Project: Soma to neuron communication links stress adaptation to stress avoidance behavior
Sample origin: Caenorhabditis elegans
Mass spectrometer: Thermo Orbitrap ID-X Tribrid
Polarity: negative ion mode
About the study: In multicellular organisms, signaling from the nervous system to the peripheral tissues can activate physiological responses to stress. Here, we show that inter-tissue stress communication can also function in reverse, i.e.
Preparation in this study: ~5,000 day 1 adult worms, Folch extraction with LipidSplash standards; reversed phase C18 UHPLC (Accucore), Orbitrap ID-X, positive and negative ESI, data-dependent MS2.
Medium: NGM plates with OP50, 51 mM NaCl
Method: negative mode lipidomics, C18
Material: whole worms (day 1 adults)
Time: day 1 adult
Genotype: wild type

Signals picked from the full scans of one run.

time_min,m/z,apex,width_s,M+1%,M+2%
12.22,614.536,1.0e5,8,-,-
12.22,772.549,7.2e4,23,57,-
12.22,332.143,5.9e4,73,-,-
12.22,559.349,5.8e4,137,-,-
12.25,700.373,1.0e5,8,47,-
12.25,818.569,7.2e4,8,-,-
12.27,612.520,1.0e5,8,-,-
12.27,820.549,8.6e4,9,-,-
12.27,796.511,7.8e4,11,-,-
12.30,892.606,2.3e5,9,47,-
12.30,792.554,2.2e5,9,47,-
12.30,754.529,1.8e5,11,-,-
12.30,748.528,1.7e5,9,36,-
12.32,778.539,1.6e5,12,45,-
12.35,830.632,5.8e4,6,-,-
12.37,784.549,3.7e5,9,53,-
12.37,816.575,2.3e5,11,50,-
12.37,1486.085,1.7e5,9,101,56
12.37,758.533,1.6e5,15,48,-
12.37,1443.124,5.8e4,6,-,-
12.40,788.544,2.8e5,11,49,-
12.40,657.531,1.9e5,9,-,-
12.40,376.169,6.4e4,79,-,-
12.42,850.558,8.0e4,9,-,-
12.42,815.620,8.0e4,6,-,-
12.45,912.594,2.7e5,18,58,-
12.45,787.549,9.4e4,12,-,-
12.45,834.567,5.5e4,14,-,-
12.45,457.317,5.5e4,58,-,-
12.47,894.622,3.0e5,9,55,-
12.47,443.410,2.2e5,8,26,-
12.47,676.492,2.2e5,9,42,-
12.47,833.566,5.4e4,20,-,-
12.47,362.190,5.3e4,14,-,-
12.50,313.078,2.6e5,9,-,-
12.50,760.527,2.3e5,9,66,29
12.50,529.447,1.3e5,8,-,-
12.50,767.603,1.1e5,11,55,-
12.50,810.562,7.7e4,12,-,-
12.50,297.047,7.7e4,6,-,-
12.52,723.520,4.3e5,9,53,14
12.52,806.569,3.0e5,9,50,-
12.52,367.358,5.3e4,6,-,-
12.55,826.559,2.1e5,8,37,-
12.55,700.479,8.2e4,8,-,-
12.55,644.547,6.6e4,8,-,-
12.55,476.258,5.4e4,69,-,-
12.58,443.247,3.7e5,12,26,-
12.58,808.549,3.5e5,8,53,-
12.58,842.590,3.4e5,14,-,-
12.58,475.291,8.6e4,47,-,-
12.58,589.323,5.8e4,166,-,-
12.58,420.232,5.4e4,79,-,-
12.58,402.221,5.3e4,24,-,-
12.58,416.022,5.2e4,33,-,-
12.58,409.332,5.1e4,78,-,-
12.60,820.615,3.7e5,8,53,-
12.60,846.525,3.6e5,12,54,-
12.60,756.554,3.4e5,15,-,-
12.60,864.611,1.9e5,11,59,-
12.60,792.575,1.8e5,11,47,-
12.60,415.306,5.8e4,59,-,-
12.60,561.328,5.6e4,120,-,-
12.60,393.213,5.3e4,40,-,-
12.63,709.551,2.7e5,9,37,-
12.63,917.602,1.5e5,6,56,-
12.63,863.565,8.3e4,12,-,-
12.63,274.101,5.9e4,213,-,-
12.63,427.343,5.7e4,79,-,-
12.63,432.953,5.4e4,17,-,-
12.63,311.114,5.2e4,78,-,-
12.65,473.239,1.7e5,361,-,-
12.65,798.564,1.7e5,11,50,-
12.65,789.612,7.6e4,9,-,-
12.65,353.306,5.9e4,99,-,-
12.65,780.553,5.6e4,6,-,-
12.68,303.181,1.4e5,571,-,-
12.68,447.187,5.3e4,157,-,-
12.68,346.159,5.3e4,61,-,-
12.70,720.355,1.1e5,8,-,-
12.73,786.564,1.4e5,11,50,-
12.73,962.609,1.2e5,9,58,-
12.73,822.526,9.1e4,6,-,-
12.73,776.543,7.9e4,12,-,-
12.73,750.543,7.7e4,6,-,-
12.73,448.227,5.4e4,17,-,-
12.75,685.562,2.1e5,9,41,-
12.75,784.510,5.4e4,6,-,-
12.78,848.541,1.2e5,8,54,-
12.78,821.638,8.1e4,8,-,-
12.80,894.622,3.7e5,11,57,17
12.80,647.489,6.2e4,15,-,-
12.80,507.244,5.1e4,21,-,-
12.83,433.208,2.4e5,496,-,-
12.83,728.558,9.5e4,8,-,-
12.83,515.322,6.0e4,102,-,-
12.83,300.153,5.8e4,157,-,-
12.83,453.358,5.1e4,24,-,-
12.85,685.504,3.8e5,12,46,-
12.85,459.260,1.7e5,679,-,-
12.85,760.549,7.1e4,21,-,-
12.85,467.374,6.1e4,206,-,-
12.85,397.259,5.9e4,102,-,-
12.88,788.544,4.1e5,11,44,-
12.88,722.513,1.9e5,9,-,-
12.88,710.512,8.2e4,8,-,-
12.88,330.164,6.0e4,75,-,-
12.88,744.555,5.5e4,8,-,-
12.88,395.316,5.5e4,148,-,-
12.90,810.526,2.8e5,11,42,-
12.90,1357.087,2.6e5,6,76,-
12.90,769.580,2.0e5,9,44,-
12.90,1458.054,1.6e5,6,106,-
12.90,627.556,1.6e5,8,-,-
12.90,773.614,1.4e5,11,-,-
12.90,673.562,1.4e5,8,-,-
12.90,774.617,1.1e5,8,-,-
12.90,645.295,7.5e4,26,-,-
12.90,295.228,6.7e4,241,-,-
12.90,535.312,6.3e4,253,-,-
12.90,801.609,5.5e4,6,-,-
12.90,519.317,5.5e4,81,-,-
12.93,663.533,2.8e5,8,43,36
12.93,787.539,1.4e5,8,-,-
12.93,749.593,1.4e5,8,-,-
12.93,741.549,1.2e5,8,-,-
12.93,705.316,1.0e5,9,62,-
12.93,415.161,6.5e4,32,-,-
12.93,1421.041,5.5e4,6,-,-
12.96,815.661,3.2e5,8,44,-
12.96,850.596,2.9e5,9,66,-
12.96,748.527,1.0e5,8,-,-
12.96,473.203,6.1e4,81,-,-
12.96,478.237,5.2e4,47,-,-
12.98,736.528,3.3e5,9,46,-
12.98,760.528,3.0e5,8,46,18
12.98,615.484,2.2e5,8,41,-
13.01,819.622,4.5e5,11,52,-
13.01,792.575,1.7e5,9,55,-
13.03,742.539,1.9e5,9,43,-
13.03,938.609,1.8e5,8,66,-
13.03,771.517,8.1e4,9,-,-
13.03,900.593,7.0e4,11,-,-
13.03,843.594,5.7e4,8,-,-
13.03,545.333,5.5e4,75,-,-
13.06,685.562,1.5e5,9,51,-
13.06,599.500,1.0e5,9,-,-
13.06,784.511,9.0e4,8,-,-
13.06,536.504,7.6e4,8,-,-
13.06,397.296,5.5e4,178,-,-
13.08,746.533,1.4e5,8,48,-
13.08,810.564,7.2e4,6,-,-
13.08,790.538,5.6e4,8,-,-
13.08,389.291,5.5e4,72,-,-
13.11,780.554,1.2e5,9,48,-
13.13,772.549,4.0e5,9,41,9
13.13,495.478,3.7e5,8,39,-
13.13,880.606,3.2e5,11,60,-
13.13,1488.101,1.7e5,12,77,54
13.13,770.569,6.9e4,9,-,-
13.13,339.254,6.8e4,102,-,-
13.16,806.570,3.7e5,9,49,17
13.18,584.526,1.3e5,8,-,-
13.21,393.373,5.3e4,17,-,-
13.24,718.314,2.2e5,9,27,-
13.26,685.504,3.6e5,12,-,-
13.26,926.609,2.5e5,18,47,15
13.26,766.539,2.0e5,14,-,-
13.26,710.512,1.1e5,9,-,-
13.26,847.581,6.5e4,17,-,-
13.26,687.513,5.2e4,17,-,-
13.29,527.504,4.8e5,11,40,-
13.29,699.578,3.7e5,9,49,-
13.31,859.650,3.5e5,8,51,-
13.31,794.569,5.6e4,12,-,-
13.31,483.332,5.4e4,50,-,-
13.34,1458.054,6.8e4,17,-,-
13.36,810.526,1.9e5,12,-,-
13.36,822.526,5.6e4,9,-,-
13.36,404.200,5.1e4,56,-,-
13.39,635.489,1.0e5,15,43,-
13.39,349.187,5.5e4,35,-,-
13.41,851.648,3.5e5,9,43,-
13.41,619.443,9.7e4,8,-,-
13.41,449.361,9.5e4,8,-,-
13.41,774.563,7.1e4,15,-,-
13.41,660.497,6.6e4,6,-,-
13.44,438.395,1.3e5,9,-,-
13.44,431.265,6.4e4,184,-,-
13.44,433.382,6.1e4,6,-,-
13.46,806.591,1.2e5,11,57,-
13.46,727.527,1.1e5,9,-,-
13.46,845.636,7.7e4,9,-,-
13.46,353.160,7.2e4,76,-,-
13.46,391.233,6.0e4,30,-,-
13.49,894.622,2.0e5,12,54,-
13.49,860.541,9.7e4,8,-,-
13.51,465.234,5.1e4,18,-,-
13.54,782.570,4.9e5,9,49,11
13.54,736.528,4.2e5,8,51,-
